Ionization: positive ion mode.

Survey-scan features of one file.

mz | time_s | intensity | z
111.523 | 488 | 1.5e1 | -
143.966 | 488 | 1.2e1 | -
115.970 | 488 | 2.0e1 | -
111.990 | 489 | 2.0e1 | -
130.009 | 490 | 1.1e1 | -
112.522 | 491 | 9.9e0 | -
156.988 | 492 | 1.0e1 | -
111.984 | 493 | 3.0e1 | -
193.162 | 493 | 9.1e0 | -
139.992 | 494 | 2.1e1 | -
117.966 | 494 | 9.5e0 | -
100.512 | 494 | 1.4e1 | -
140.963 | 496 | 1.1e1 | -
110.020 | 496 | 3.1e1 | -
158.007 | 496 | 2.6e1 | -
171.995 | 497 | 1.8e1 | -
141.964 | 498 | 4.2e1 | -
228.202 | 498 | 3.7e1 | -
115.969 | 498 | 2.1e1 | -
111.521 | 499 | 1.6e1 | -
143.964 | 501 | 1.7e1 | -
156.969 | 501 | 1.2e1 | -
114.972 | 502 | 9.1e0 | -
128.957 | 503 | 4.7e1 | -
100.510 | 503 | 1.9e1 | -
159.968 | 503 | 1.2e1 | -
115.966 | 504 | 1.8e1 | -
112.960 | 507 | 1.6e1 | -
303.887 | 507 | 1.0e1 | -
117.962 | 508 | 9.5e0 | -
145.935 | 510 | 1.6e1 | -
111.987 | 511 | 2.5e1 | -
169.980 | 511 | 2.0e1 | -
114.975 | 512 | 1.2e1 | -
115.969 | 513 | 1.9e1 | -
130.012 | 514 | 1.8e1 | -
186.963 | 514 | 5.1e1 | -
159.975 | 515 | 1.3e1 | -
172.002 | 515 | 1.3e1 | -
100.511 | 516 | 2.5e1 | -
